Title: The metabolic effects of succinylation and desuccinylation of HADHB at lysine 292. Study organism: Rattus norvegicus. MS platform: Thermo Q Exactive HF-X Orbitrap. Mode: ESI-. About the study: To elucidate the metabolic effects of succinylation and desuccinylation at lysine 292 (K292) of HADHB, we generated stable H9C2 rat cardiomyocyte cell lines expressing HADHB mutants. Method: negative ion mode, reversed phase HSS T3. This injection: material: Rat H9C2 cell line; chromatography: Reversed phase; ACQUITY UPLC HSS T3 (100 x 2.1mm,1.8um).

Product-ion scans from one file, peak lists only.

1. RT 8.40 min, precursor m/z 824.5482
m/z 78.9576; 1000 / 281.2462; 289 / 61.9870; 258 / 223.0295; 135 / 226.9970; 119 / 283.2622; 107 / 140.0106; 105 / 301.0387; 85 / 331.2656; 84 / 300.9995; 82

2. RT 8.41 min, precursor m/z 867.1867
m/z 78.9577; 1000 / 152.9944; 951 / 329.2497; 772 / 283.2384; 469 / 327.2318; 441 / 61.9871; 334 / 328.2379; 326 / 301.0219; 279 / 284.2475; 224 / 281.2464; 198

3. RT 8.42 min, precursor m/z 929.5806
m/z 221.1530; 1000 / 257.1549; 418 / 653.4080; 207 / 78.9576; 170 / 269.2487; 169 / 277.1792; 167 / 220.1472; 146 / 152.9946; 90 / 301.0331; 80 / 229.1602; 75

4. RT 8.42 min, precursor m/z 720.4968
m/z 301.2175; 1000 / 78.9576; 959 / 303.2313; 490 / 257.2262; 402 / 140.0104; 374 / 436.2787; 361 / 196.0376; 299 / 59.0126; 295 / 239.2380; 188 / 418.2720; 142

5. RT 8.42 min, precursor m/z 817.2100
m/z 279.2321; 1000 / 59.0128; 740 / 281.2467; 462 / 78.9578; 333 / 303.2323; 268 / 223.0253; 242 / 152.9951; 206 / 163.0606; 186 / 116.9270; 185 / 255.2322; 120

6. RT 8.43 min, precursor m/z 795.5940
m/z 281.2466; 1000 / 303.2315; 452 / 78.9578; 401 / 152.9945; 151 / 279.2319; 116 / 301.0163; 91 / 305.2485; 88 / 282.2516; 83 / 59.0127; 81 / 140.0106; 70

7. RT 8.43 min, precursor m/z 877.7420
m/z 78.9576; 1000 / 152.9946; 482 / 61.9871; 444 / 223.0295; 420 / 283.2622; 401 / 301.0275; 301 / 339.1981; 241 / 281.2464; 221 / 96.9589; 202 / 116.9283; 157

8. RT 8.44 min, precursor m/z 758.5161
m/z 78.9577; 1000 / 168.0425; 381 / 685.5279; 207 / 281.2457; 163 / 96.9589; 118 / 448.2811; 111 / 301.0163; 109 / 59.0127; 106 / 152.9946; 89 / 61.9871; 80

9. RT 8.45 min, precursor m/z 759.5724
m/z 78.9578; 1000 / 168.0428; 474 / 685.5318; 179 / 253.2180; 91 / 59.0128; 81 / 281.2460; 81 / 96.9589; 64 / 301.0219; 57 / 627.5236; 46 / 152.9946; 42

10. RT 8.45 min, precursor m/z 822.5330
m/z 78.9578; 1000 / 61.9871; 954 / 281.2464; 641 / 301.0163; 170 / 223.0259; 168 / 152.9946; 166 / 279.2319; 144 / 59.0127; 141 / 282.2516; 135 / 331.2591; 117

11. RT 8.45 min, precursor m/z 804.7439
m/z 269.2489; 1000 / 78.9577; 404 / 96.9589; 390 / 281.2464; 159 / 80.9640; 153 / 283.2622; 148 / 116.9270; 125 / 79.9560; 115 / 301.0107; 98 / 152.9946; 90

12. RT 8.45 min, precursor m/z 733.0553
m/z 78.9577; 1000 / 168.0426; 89 / 140.0103; 88 / 226.9967; 79 / 327.2327; 77 / 59.0128; 70 / 61.9870; 66 / 281.2468; 63 / 422.2656; 61 / 196.0382; 59

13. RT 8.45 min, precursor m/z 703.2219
m/z 435.0977; 1000 / 303.0899; 936 / 78.9579; 882 / 281.2464; 377 / 255.2322; 329 / 152.9946; 280 / 96.9589; 280 / 301.0331; 265 / 61.9871; 224 / 59.0127; 196

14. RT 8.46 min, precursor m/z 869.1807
m/z 78.9577; 1000 / 301.0163; 416 / 61.9871; 405 / 152.9946; 400 / 330.2517; 330 / 329.2489; 319 / 96.9589; 172 / 223.0259; 155 / 281.2464; 144 / 91.0209; 140

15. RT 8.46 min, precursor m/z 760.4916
m/z 78.9577; 1000 / 168.0424; 495 / 253.2168; 173 / 685.5259; 90 / 59.0126; 86 / 281.2463; 83 / 687.5386; 72 / 686.5333; 71 / 96.9589; 61 / 627.5236; 51

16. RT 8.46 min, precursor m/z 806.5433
m/z 78.9577; 1000 / 269.2484; 413 / 283.2617; 239 / 96.9590; 208 / 270.2528; 161 / 152.9946; 159 / 255.2322; 156 / 61.9871; 146 / 226.9970; 119 / 116.9270; 119

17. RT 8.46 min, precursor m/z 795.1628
m/z 281.2460; 1000 / 78.9576; 573 / 303.2310; 496 / 152.9941; 219 / 279.2319; 172 / 301.0219; 139 / 255.2322; 133 / 96.9589; 110 / 59.0127; 94 / 140.0106; 89

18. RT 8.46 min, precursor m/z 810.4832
m/z 78.9578; 1000 / 61.9872; 285 / 281.2464; 137 / 255.2322; 125 / 96.9681; 111 / 301.0051; 111 / 283.2622; 107 / 152.9946; 101 / 140.0106; 94 / 59.0127; 81

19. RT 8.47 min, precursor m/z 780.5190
m/z 283.2619; 1000 / 78.9577; 608 / 99.9247; 594 / 116.9270; 214 / 157.9659; 211 / 284.2680; 154 / 61.9871; 150 / 300.9995; 132 / 223.0259; 121 / 152.9946; 118

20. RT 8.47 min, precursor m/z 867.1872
m/z 78.9579; 1000 / 152.9948; 765 / 329.2490; 728 / 327.2323; 552 / 283.2396; 472 / 61.9871; 362 / 284.2475; 228 / 301.0331; 222 / 328.2315; 216 / 281.2464; 200

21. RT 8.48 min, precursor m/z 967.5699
m/z 221.1535; 1000 / 277.1795; 485 / 437.2519; 270 / 347.2241; 244 / 655.4240; 199 / 78.9577; 171 / 301.0275; 123 / 205.1581; 80 / 71.0125; 74 / 222.1560; 61

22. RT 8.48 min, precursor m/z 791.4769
m/z 253.2172; 1000 / 78.9578; 483 / 279.2316; 388 / 152.9945; 219 / 283.2683; 129 / 255.2327; 124 / 59.0127; 119 / 61.9871; 113 / 327.2315; 111 / 281.2464; 108

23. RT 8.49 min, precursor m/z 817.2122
m/z 279.2325; 1000 / 59.0128; 672 / 78.9578; 262 / 223.0255; 225 / 163.0613; 203 / 152.9946; 191 / 116.9269; 177 / 303.2322; 175 / 281.2476; 151 / 327.2315; 106

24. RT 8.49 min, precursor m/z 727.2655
m/z 59.0126; 1000 / 459.1434; 734 / 78.9577; 654 / 301.0107; 209 / 281.2464; 145 / 61.9876; 130 / 283.2622; 119 / 83.0494; 96 / 152.9946; 87 / 460.1477; 82

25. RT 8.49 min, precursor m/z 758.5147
m/z 78.9578; 1000 / 168.0426; 361 / 685.5290; 178 / 281.2458; 176 / 96.9589; 146 / 59.0127; 140 / 301.0051; 118 / 140.0106; 100 / 61.9871; 97 / 327.2315; 78

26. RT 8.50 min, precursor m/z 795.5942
m/z 281.2462; 1000 / 303.2314; 434 / 78.9577; 431 / 152.9947; 225 / 279.2319; 133 / 59.0127; 120 / 282.2516; 95 / 300.9995; 88 / 305.2485; 82 / 96.9589; 74

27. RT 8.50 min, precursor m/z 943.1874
m/z 78.9577; 1000 / 168.0426; 338 / 301.0163; 253 / 269.2492; 236 / 659.5117; 197 / 283.2622; 157 / 310.1797; 104 / 93.9450; 96 / 108.9669; 95

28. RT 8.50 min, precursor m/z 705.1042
m/z 78.9577; 1000 / 96.9589; 493 / 281.2464; 405 / 255.2322; 403 / 305.0883; 381 / 152.9946; 300 / 283.2622; 253 / 437.0932; 251 / 301.0107; 240 / 61.9871; 235

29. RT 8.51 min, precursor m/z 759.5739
m/z 78.9576; 1000 / 168.0424; 461 / 685.5296; 153 / 281.2458; 104 / 253.2170; 99 / 627.5236; 75 / 59.0127; 75 / 96.9589; 56 / 140.0106; 56 / 152.9946; 46

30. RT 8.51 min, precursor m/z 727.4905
m/z 78.9578; 1000 / 59.0128; 818 / 459.1427; 470 / 281.2464; 421 / 61.9871; 301 / 83.0486; 271 / 96.9589; 259 / 301.0051; 240 / 283.2674; 201 / 79.9560; 196

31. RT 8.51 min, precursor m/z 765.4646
m/z 78.9578; 1000 / 253.2181; 247 / 255.2327; 205 / 99.9250; 150 / 59.0129; 143 / 61.9872; 138 / 140.0107; 126 / 283.2650; 107 / 303.2320; 104 / 226.9976; 97

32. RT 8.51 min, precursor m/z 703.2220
m/z 78.9579; 1000 / 281.2464; 594 / 435.0988; 471 / 255.2322; 364 / 301.0331; 354 / 96.9589; 347 / 152.9946; 335 / 303.0902; 319 / 61.9871; 247 / 283.2622; 241

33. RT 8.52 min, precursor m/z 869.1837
m/z 78.9576; 1000 / 152.9946; 604 / 61.9871; 443 / 301.0051; 348 / 329.2489; 336 / 281.2464; 214 / 330.2517; 201 / 301.0443; 189 / 327.2379; 185 / 223.0259; 173

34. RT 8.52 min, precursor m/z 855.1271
m/z 78.9579; 1000 / 349.3178; 568 / 152.9946; 551 / 393.3107; 535 / 301.0163; 454 / 255.2322; 431 / 281.2514; 248 / 283.2622; 234 / 61.9871; 208 / 381.3163; 191

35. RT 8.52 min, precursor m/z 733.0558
m/z 78.9579; 1000 / 226.9972; 94 / 168.0430; 70 / 140.0111; 67 / 61.9873; 59 / 223.0268; 59 / 327.2315; 56 / 422.2661; 55 / 59.0127; 50 / 283.2418; 50

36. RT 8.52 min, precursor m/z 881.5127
m/z 78.9577; 1000 / 61.9870; 574 / 152.9944; 475 / 241.0116; 320 / 301.0219; 309 / 255.2322; 260 / 281.2464; 242 / 279.2319; 162 / 303.2318; 152 / 223.0259; 145

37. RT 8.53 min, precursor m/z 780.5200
m/z 283.2624; 1000 / 99.9248; 517 / 157.9664; 241 / 78.9578; 226 / 116.9272; 200 / 284.2680; 96 / 386.2151; 92 / 115.9196; 88 / 707.4904; 70 / 59.0127; 60

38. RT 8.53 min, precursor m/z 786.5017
m/z 78.9578; 1000 / 279.2318; 663 / 96.9590; 532 / 281.2464; 368 / 80.9640; 352 / 301.0163; 319 / 140.0106; 316 / 152.9946; 267 / 59.0127; 264 / 196.0384; 196

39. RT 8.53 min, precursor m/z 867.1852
m/z 78.9578; 1000 / 152.9945; 635 / 329.2487; 557 / 283.2401; 398 / 327.2316; 352 / 61.9871; 248 / 301.0051; 246 / 284.2475; 197 / 328.2379; 193 / 281.2464; 146

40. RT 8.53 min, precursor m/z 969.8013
m/z 78.9576; 1000 / 168.0421; 559 / 269.2492; 468 / 685.5316; 375 / 686.5334; 73 / 301.0051; 67 / 277.1844; 42 / 221.1535; 33 / 223.0295; 30 / 155.8141; 27

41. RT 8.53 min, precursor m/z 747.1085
m/z 78.9577; 1000 / 281.2462; 294 / 301.2181; 281 / 255.2324; 205 / 303.2317; 166 / 223.0260; 154 / 140.0106; 124 / 279.2314; 112 / 168.0426; 109 / 59.0129; 105

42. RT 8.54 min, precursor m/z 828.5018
m/z 78.9579; 1000 / 301.0331; 202 / 152.9946; 180 / 283.2622; 172 / 196.0354; 114 / 96.9589; 113 / 334.8149; 111 / 211.8441; 108 / 61.9871; 99 / 262.7528; 98

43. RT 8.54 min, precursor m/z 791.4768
m/z 253.2171; 1000 / 78.9577; 569 / 279.2315; 360 / 152.9945; 241 / 255.2333; 140 / 281.2489; 134 / 327.2330; 127 / 140.0106; 125 / 283.2622; 123 / 254.2196; 122

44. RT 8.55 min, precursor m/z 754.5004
m/z 78.9576; 1000 / 80.9640; 475 / 79.9560; 452 / 61.9871; 399 / 96.9589; 382 / 269.2492; 310 / 301.0051; 256 / 301.0387; 219 / 283.2622; 165 / 124.8345; 161

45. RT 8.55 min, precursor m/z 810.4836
m/z 78.9576; 1000 / 61.9875; 250 / 283.2622; 116 / 140.0106; 114 / 96.9681; 109 / 59.0127; 103 / 152.9946; 93 / 301.0331; 88 / 255.2322; 80 / 226.9933; 68

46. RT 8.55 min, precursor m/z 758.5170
m/z 78.9578; 1000 / 168.0428; 321 / 281.2469; 196 / 685.5303; 152 / 327.2315; 111 / 96.9589; 104 / 59.0127; 102 / 295.2255; 101 / 140.0106; 89 / 283.2367; 76

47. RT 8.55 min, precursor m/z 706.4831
m/z 78.9576; 1000 / 301.2179; 553 / 255.2322; 240 / 59.0127; 236 / 300.9995; 216 / 283.2674; 209 / 140.0106; 208 / 96.9589; 202 / 61.9871; 186 / 257.2268; 165

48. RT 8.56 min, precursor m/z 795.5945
m/z 281.2464; 1000 / 303.2319; 459 / 78.9576; 427 / 152.9948; 154 / 279.2319; 114 / 59.0127; 99 / 255.2322; 89 / 282.2516; 85 / 305.2485; 84 / 301.0275; 82

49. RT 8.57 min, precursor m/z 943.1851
m/z 78.9578; 1000 / 168.0426; 305 / 269.2492; 285 / 301.0275; 208 / 659.5117; 117 / 774.0945; 103 / 506.5932; 100 / 341.0702; 93 / 225.0056; 90 / 260.2650; 81

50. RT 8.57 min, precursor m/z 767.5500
m/z 78.9577; 1000 / 303.2322; 234 / 253.2184; 205 / 339.1981; 165 / 279.2319; 159 / 301.0107; 153 / 152.9946; 135 / 255.2322; 128 / 283.2622; 118 / 96.9681; 108

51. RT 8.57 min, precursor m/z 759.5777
m/z 78.9578; 1000 / 168.0426; 473 / 685.5305; 155 / 59.0126; 101 / 281.2468; 101 / 627.5236; 88 / 253.2174; 87 / 301.0163; 68 / 140.0106; 56 / 96.9589; 43

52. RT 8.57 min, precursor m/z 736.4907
m/z 78.9576; 1000 / 255.2316; 424 / 168.0424; 267 / 227.2022; 255 / 253.2174; 166 / 301.2179; 161 / 140.0101; 135 / 59.0125; 126 / 303.2317; 124 / 61.9871; 63

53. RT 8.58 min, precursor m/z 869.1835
m/z 78.9577; 1000 / 301.0219; 449 / 61.9871; 393 / 152.9946; 376 / 329.2489; 375 / 330.2517; 267 / 201.0718; 130 / 294.1233; 128 / 261.1915; 117 / 353.3616; 110

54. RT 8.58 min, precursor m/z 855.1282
m/z 78.9577; 1000 / 393.3107; 911 / 349.3248; 814 / 152.9946; 507 / 74.0235; 468 / 283.2674; 389 / 61.9876; 385 / 301.0331; 312 / 255.2322; 303 / 300.9995; 302

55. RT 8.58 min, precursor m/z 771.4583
m/z 279.2321; 1000 / 281.2466; 977 / 96.9590; 879 / 280.2367; 196 / 78.9578; 186 / 152.9946; 121 / 79.9561; 119 / 771.4667; 115 / 80.9642; 77 / 282.2520; 72

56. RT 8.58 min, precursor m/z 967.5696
m/z 221.1527; 1000 / 277.1795; 685 / 78.9577; 536 / 301.0051; 314 / 347.2177; 293 / 301.0331; 287 / 709.8193; 190 / 268.7992; 171 / 261.3003; 170 / 332.3426; 157

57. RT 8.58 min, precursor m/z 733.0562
m/z 78.9577; 1000 / 226.9970; 88 / 168.0423; 64 / 140.0100; 63 / 223.0262; 56 / 61.9871; 55 / 327.2315; 53 / 301.0163; 51 / 281.2464; 48 / 422.2661; 43

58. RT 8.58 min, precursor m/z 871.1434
m/z 78.9577; 1000 / 301.0107; 513 / 223.0259; 500 / 61.9871; 441 / 152.9946; 329 / 116.9270; 304 / 91.0209; 266 / 283.2622; 211 / 165.0387; 197 / 447.2131; 191

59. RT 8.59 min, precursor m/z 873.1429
m/z 78.9578; 1000 / 301.0051; 394 / 152.9946; 368 / 61.9871; 337 / 281.2514; 318 / 223.0295; 304 / 283.2622; 228 / 301.0387; 196 / 733.6913; 168

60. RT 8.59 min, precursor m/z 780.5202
m/z 283.2621; 1000 / 78.9576; 789 / 99.9246; 571 / 61.9871; 382 / 116.9270; 276 / 301.0331; 200 / 140.0106; 178 / 59.0127; 167 / 157.9659; 167 / 223.0295; 166
